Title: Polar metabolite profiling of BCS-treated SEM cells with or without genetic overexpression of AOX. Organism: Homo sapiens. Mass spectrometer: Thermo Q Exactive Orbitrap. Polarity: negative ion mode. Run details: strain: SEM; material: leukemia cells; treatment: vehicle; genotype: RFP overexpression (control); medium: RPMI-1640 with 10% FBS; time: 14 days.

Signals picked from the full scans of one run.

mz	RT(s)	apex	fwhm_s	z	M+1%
191.020	437	3.3e7	10	1	7
129.019	437	2.0e7	13	1	5
383.047	437	9.2e6	6	1	13
333.019	437	7.0e6	9	1	15
289.029	437	3.0e6	8	1	12
99.009	437	1.8e6	9	-	-
394.965	440	2.7e8	2	1	17
257.981	440	7.6e7	2	1	14
306.985	440	3.0e7	2	1	12
138.986	440	1.0e7	4	-	-
152.989	440	7.7e6	4	1	2
229.986	440	7.0e6	3	1	11
169.992	440	6.0e6	4	-	-
362.993	440	3.6e6	2	1	13
181.992	440	3.5e6	22	-	-
275.013	440	3.5e6	2	1	13
350.975	440	2.9e6	3	1	14
586.992	440	2.6e6	2	1	19
175.025	440	2.0e6	6	1	12
138.002	440	1.8e6	21	1	9
114.056	442	4.3e6	13	-	-
261.061	445	3.9e6	16	1	11
168.012	445	3.6e6	68	1	7
394.965	446	1.2e8	3	1	17
257.981	446	3.4e7	3	1	14
306.985	446	1.5e7	3	1	12
229.986	446	2.1e6	3	1	10
105.019	448	2.1e6	6	1	3
167.005	452	2.5e6	41	-	-
190.094	454	2.8e6	12	-	-
180.067	454	2.0e6	12	-	-
94.980	457	3.0e6	36	-	-
394.965	460	6.8e7	6	1	17
257.981	460	1.2e7	3	1	13
306.985	460	7.0e6	5	1	11
219.175	469	2.2e6	53	-	-
91.022	474	2.4e6	38	-	-
394.965	475	1.3e8	5	1	18
257.981	475	3.1e7	3	1	13
306.985	475	1.5e7	3	1	11
138.986	475	3.9e6	5	-	-
364.991	475	2.4e6	5	-	-
169.992	475	2.2e6	6	-	-
152.988	475	2.2e6	8	-	-
229.986	475	2.1e6	3	-	-
94.980	478	3.2e6	8	-	-
257.981	478	2.0e6	3	1	14
130.014	480	3.1e6	26	-	-
145.014	484	2.3e6	11	-	-
363.037	485	3.5e6	14	1	11
381.048	485	2.1e6	14	-	-
129.019	486	6.2e6	6	-	-
111.009	486	2.0e6	36	1	7
394.965	487	1.5e7	3	1	14
334.046	489	5.4e6	11	-	-
96.970	489	3.2e6	11	-	-
335.042	490	2.1e7	11	1	12
394.965	490	1.6e7	3	1	14
142.998	490	5.7e6	14	-	-
163.025	492	8.7e7	12	1	5
103.004	492	2.1e7	12	-	-
355.052	492	5.7e6	14	-	-
337.058	493	5.4e6	7	1	11
307.048	493	2.5e7	7	1	10
165.040	493	2.5e7	10	1	6
306.051	493	6.5e6	7	-	-
309.063	493	5.7e6	6	1	9
96.970	493	4.7e6	7	-	-
111.009	493	1.9e6	7	-	-
327.057	494	4.2e6	10	1	14
135.030	495	8.6e7	9	1	5
279.053	496	3.0e7	7	1	9
278.056	496	7.3e6	7	-	-
226.996	498	3.8e7	24	1	7
142.999	498	1.0e7	15	-	-
173.009	498	9.3e6	30	-	-
208.986	498	6.0e6	27	-	-
245.043	498	4.4e6	9	1	7
146.017	498	3.1e6	4	-	-
226.012	498	2.1e6	29	-	-
210.983	498	2.0e6	27	-	-
320.998	499	5.5e6	10	1	9
99.009	502	4.6e6	30	-	-
147.018	502	4.2e6	9	-	-
161.009	502	3.1e6	9	1	7
145.014	504	3.9e8	9	1	6
129.019	504	1.2e7	18	-	-
115.003	504	1.1e7	9	1	3
190.036	504	7.8e6	14	-	-
214.996	504	4.0e6	7	1	5
180.991	504	3.9e6	9	-	-
87.009	504	3.8e6	7	1	4
174.041	504	3.3e6	15	1	8
71.014	504	2.2e6	9	-	-
291.035	505	3.2e6	7	-	-
337.041	505	2.3e6	7	-	-
391.032	506	3.1e6	9	1	16
96.970	507	5.5e6	8	-	-
98.967	507	2.3e6	27	-	-
394.965	508	1.4e8	3	1	17
306.985	508	1.3e7	3	1	11
335.042	508	1.2e7	3	1	12
175.025	508	9.3e6	6	1	5
257.981	508	6.9e6	3	-	-
364.991	508	4.2e6	3	1	12
363.037	508	3.8e6	3	1	13
334.046	508	3.0e6	3	-	-
307.048	508	2.9e6	3	-	-
152.989	508	2.3e6	6	-	-
94.980	516	3.1e6	9	-	-
335.042	516	2.8e6	3	1	9
129.019	519	7.4e6	18	-	-
394.965	520	2.0e7	3	1	15
257.981	520	2.0e6	3	1	11
306.985	520	2.0e6	3	1	10
94.980	522	3.3e6	6	-	-
195.051	523	3.8e6	10	1	7
165.040	525	2.5e7	12	-	-
339.074	525	5.2e6	9	1	10
91.022	526	2.1e6	29	-	-
168.012	528	6.7e6	13	1	8
94.980	528	3.5e6	6	-	-
130.051	528	2.7e6	12	-	-
365.053	529	2.7e6	13	1	13
383.047	532	2.0e6	9	1	15
129.019	534	8.5e6	43	-	-
101.024	534	2.2e6	68	1	4
367.052	535	9.9e6	9	1	15
375.037	537	5.1e6	4	1	14
393.048	537	1.8e6	4	1	12
87.009	537	5.9e6	6	-	-
189.004	537	2.0e6	10	-	-
359.042	540	2.7e7	34	-	-
175.016	540	1.8e7	7	-	-
358.046	540	6.8e6	34	-	-
86.000	540	1.8e6	6	-	-
353.992	540	1.7e6	9	-	-
300.039	541	6.1e6	9	1	9
394.965	541	5.3e7	3	1	16
124.007	541	1.3e7	10	-	-
174.017	541	5.8e6	31	-	-
257.981	541	4.6e6	4	-	-
306.985	541	4.2e6	3	-	-
175.037	541	4.0e6	7	-	-
406.008	541	3.1e6	16	-	-
570.997	541	2.4e6	3	-	-
71.014	543	3.6e6	9	-	-
175.025	544	3.6e9	26	-	-
177.028	544	4.3e7	9	1	8
87.009	544	2.0e7	12	-	-
352.060	544	1.3e7	25	-	-
116.007	544	4.0e6	26	-	-
176.028	546	2.5e8	26	-	-
351.057	546	1.0e8	25	-	-
113.024	546	5.7e6	28	-	-
175.032	547	2.4e7	25	-	-
175.085	547	1.1e7	22	-	-
360.046	547	4.0e6	34	-	-
175.038	547	3.8e6	10	-	-
375.002	547	2.1e6	19	-	-
115.003	549	8.3e7	26	-	-
177.028	549	4.3e7	10	-	-
71.014	549	3.9e6	7	-	-
99.009	549	2.7e6	37	-	-
112.988	549	2.2e6	35	-	-
175.016	550	2.5e7	15	1	7
175.031	550	2.4e7	25	-	-
86.000	553	2.6e6	13	-	-
85.029	553	2.4e6	35	-	-
175.017	554	2.0e7	22	-	-
145.062	554	2.8e6	12	-	-
175.042	554	2.8e6	15	-	-
373.039	556	5.9e6	31	-	-
175.047	556	3.1e6	21	-	-
175.000	556	2.5e6	7	-	-
353.061	557	3.0e6	25	-	-
838.140	559	2.1e6	10	-	-
71.014	560	2.9e6	9	-	-
394.965	562	2.8e7	3	1	13
127.004	562	7.0e6	29	-	-
257.981	562	2.2e6	3	-	-
306.985	562	2.1e6	3	1	13
111.009	566	3.3e6	29	-	-
406.008	567	4.7e6	7	1	15
573.031	567	1.9e6	9	1	33
229.976	568	2.4e6	7	-	-
182.009	568	1.7e6	10	-	-
375.038	569	5.8e6	17	1	15
385.062	569	4.3e6	21	1	13
138.020	569	3.9e6	12	-	-
393.048	569	3.1e6	15	-	-
391.032	569	1.9e6	20	-	-
331.072	571	4.4e6	70	-	-
309.018	571	1.8e6	8	1	9
128.035	575	6.1e6	6	-	-
394.965	577	2.3e7	3	1	15
257.981	577	2.4e6	2	1	15
306.985	577	2.2e6	3	1	13
146.046	580	7.9e7	10	1	6
128.035	580	1.0e7	9	1	6
277.943	580	3.3e6	9	-	-
214.048	580	1.8e6	10	-	-
115.003	584	3.0e6	6	-	-
174.041	586	1.2e7	9	1	5
96.969	589	6.2e6	13	-	-
182.059	589	5.0e6	13	1	5
244.059	589	3.3e6	12	1	6
132.030	590	3.2e6	9	-	-
91.022	590	2.2e6	18	-	-
394.965	593	1.6e7	3	1	17
115.003	593	2.6e6	12	-	-
94.980	594	3.3e6	18	-	-
394.965	597	1.7e7	3	1	18
503.054	597	2.5e7	10	1	20
385.062	597	3.4e6	6	1	12
304.061	599	8.4e6	10	1	11
506.057	599	4.2e6	11	1	17
171.006	600	3.1e6	10	-	-
87.009	602	8.6e6	6	-	-
138.020	603	2.3e6	34	-	-
101.024	605	2.1e6	7	-	-
209.030	606	1.4e7	21	-	-
419.068	606	4.5e6	16	1	14
165.040	606	3.9e6	28	1	5
99.009	606	3.5e6	19	-	-
191.020	608	3.9e7	24	-	-
87.009	608	9.1e6	13	1	3
111.009	608	4.9e6	27	-	-
85.029	608	2.0e6	13	1	5
148.033	608	1.8e6	19	-	-
391.032	609	4.0e6	18	1	16
147.030	609	3.4e7	19	-	-
129.019	609	2.4e7	22	1	6
409.043	609	1.2e7	18	1	14
427.054	609	1.0e7	17	-	-
401.057	609	5.3e6	18	1	15
383.047	609	3.5e6	18	-	-
408.047	609	2.9e6	17	-	-
192.023	609	2.5e6	22	-	-
426.022	611	3.5e6	12	1	10
117.019	611	2.8e6	15	-	-
426.057	611	2.6e6	17	-	-
101.024	611	2.3e6	6	-	-
606.074	615	6.9e6	12	1	21
245.971	615	2.0e6	9	-	-
94.980	620	3.2e6	5	-	-
75.009	621	3.0e6	9	-	-
87.009	621	2.7e6	8	-	-
101.024	621	1.7e6	12	-	-
394.965	623	8.5e6	6	1	17
163.025	623	4.1e6	12	1	6
207.015	623	3.3e6	11	-	-
145.014	623	2.9e6	14	1	6
91.022	624	2.4e6	35	-	-
394.965	630	1.9e7	3	1	16
257.981	630	2.3e6	2	-	-
138.020	632	2.1e6	20	-	-
394.965	637	5.5e7	6	1	17
257.981	637	5.9e6	6	1	15
306.985	637	4.9e6	6	1	13
129.019	640	3.3e6	20	-	-
179.056	641	1.7e7	12	1	7
173.009	641	2.5e6	23	1	6
133.014	644	2.9e7	11	1	5
115.003	644	2.9e6	14	-	-
394.965	650	2.8e7	2	1	18
306.985	650	2.5e6	3	1	15
394.965	658	1.6e7	3	1	18
138.019	658	2.0e6	12	-	-
94.980	659	2.8e6	6	-	-
423.022	661	5.0e7	12	-	-
394.965	661	2.4e7	3	1	17
306.985	661	2.2e6	3	1	13
135.030	661	7.7e7	15	-	-
207.014	661	1.6e7	15	-	-
422.026	661	1.2e7	12	-	-
424.025	662	6.7e6	12	-	-
136.033	663	3.5e6	17	-	-
94.980	664	3.2e6	6	-	-
425.026	664	1.9e6	12	-	-
257.981	664	1.8e6	6	1	15
505.988	667	1.3e7	12	1	12
527.957	668	3.9e6	13	1	24
565.049	668	3.7e6	11	1	17
263.475	669	2.3e6	14	2	22
94.980	673	2.8e6	6	-	-
175.036	676	1.8e6	8	1	5
132.030	678	1.8e6	9	-	-
94.980	681	3.0e6	12	-	-
394.965	685	7.5e6	3	1	17
394.965	699	6.5e6	3	1	17
94.980	701	2.7e6	18	-	-
88.988	702	2.6e6	5	-	-
394.965	703	6.9e6	3	1	17
165.040	705	7.3e6	15	1	6
209.030	705	3.6e6	14	-	-
138.020	707	1.7e6	11	-	-
394.965	708	6.2e6	12	1	15
88.988	710	1.4e7	9	-	-
91.022	715	2.5e6	83	-	-
94.980	719	2.7e6	11	-	-
154.014	727	6.2e6	12	1	6
482.961	727	3.8e6	13	-	-
216.015	727	2.0e6	12	1	7
94.980	728	2.7e6	9	-	-
191.020	734	1.5e7	15	1	7
123.999	734	8.9e6	6	-	-
106.996	734	4.4e6	6	-	-
213.981	736	6.3e6	18	-	-
106.996	739	7.6e6	12	-	-
198.990	741	3.5e7	15	1	10
199.982	741	2.2e7	15	1	8
152.989	741	6.4e6	14	-	-
394.965	741	5.1e6	3	1	16
155.992	741	4.5e6	17	-	-
197.996	741	3.7e6	14	-	-
108.004	741	2.9e6	11	-	-
151.994	741	2.7e6	17	-	-
197.994	741	2.6e6	11	-	-
122.991	741	2.6e6	14	-	-
197.986	742	4.9e8	15	-	-
153.997	742	9.6e7	18	1	6
123.999	742	1.4e7	12	1	6
197.977	744	2.9e6	15	-	-
169.992	747	2.3e6	28	1	9
138.020	748	1.8e6	32	1	8
94.980	751	2.6e6	93	-	-
173.009	753	2.4e6	12	-	-
129.019	753	2.4e6	12	-	-
198.004	771	1.8e6	54	-	-
216.015	773	3.5e6	20	1	8
394.965	779	1.0e7	3	1	15
91.022	781	2.2e6	20	-	-
91.022	788	2.2e6	8	-	-
91.022	798	2.2e6	11	-	-
91.022	804	2.1e6	8	-	-
91.022	822	2.1e6	23	-	-
320.062	826	1.1e7	9	1	12
302.052	826	5.7e6	9	1	12
94.980	826	2.3e6	19	-	-
173.104	850	2.7e6	20	1	7
91.022	858	2.2e6	23	-	-
94.981	861	2.4e6	67	-	-
91.022	872	2.4e6	22	-	-
91.022	917	2.0e6	26	-	-
410.960	922	1.4e7	17	1	17
91.022	925	2.1e6	20	-	-
94.980	931	2.2e6	15	-	-
94.980	940	2.1e6	9	-	-
91.022	945	2.1e6	8	-	-
94.980	946	2.2e6	9	-	-
94.980	965	2.0e6	9	-	-
91.022	965	1.9e6	6	-	-
91.022	976	2.1e6	33	-	-
91.022	1012	2.0e6	22	-	-
91.022	1023	2.1e6	9	-	-
94.981	1024	2.0e6	14	-	-
94.981	1034	2.1e6	11	-	-
91.022	1052	1.9e6	9	-	-
100.985	1066	2.9e6	6	-	-
91.022	1066	2.2e6	36	-	-
94.980	1068	2.2e6	25	-	-
140.978	1072	2.0e6	7	-	-
94.980	1075	2.6e6	69	-	-
122.967	1078	3.2e7	12	-	-
145.983	1080	1.9e6	15	-	-
228.932	1081	7.5e7	30	-	-
334.896	1081	4.9e7	28	1	3
294.903	1081	4.8e7	28	-	-
188.939	1081	3.9e7	32	-	-
268.924	1081	1.3e7	28	-	-
771.747	1081	3.8e6	19	-	-
310.935	1081	2.7e6	28	-	-
844.727	1081	2.4e6	19	1	17
652.791	1081	2.4e6	22	-	-
312.914	1081	2.3e6	28	-	-
401.369	1081	1.7e6	23	-	-
400.868	1082	5.4e7	25	-	-
632.795	1082	4.2e6	21	1	10
559.815	1082	4.1e6	20	-	-
685.779	1082	4.0e6	20	1	11
579.811	1082	1.9e6	20	1	9
122.967	1082	3.5e7	24	-	-
612.799	1082	1.6e7	23	-	-
824.728	1082	1.2e7	22	-	-
665.780	1082	4.7e6	19	1	12
791.743	1082	3.1e6	19	-	-
206.950	1082	2.6e6	31	-	-
546.823	1084	9.6e6	23	-	-
440.860	1084	2.4e7	25	1	5
930.693	1084	5.9e6	22	-	-
229.935	1084	2.0e6	28	-	-
348.387	1084	1.7e6	23	-	-
376.907	1085	2.5e6	25	1	9
416.899	1085	2.1e6	25	-	-
347.886	1085	1.9e7	24	-	-
367.882	1085	1.7e7	23	-	-
270.942	1085	3.2e6	28	-	-
401.871	1085	3.0e6	23	1	33
204.970	1085	3.0e6	34	-	-
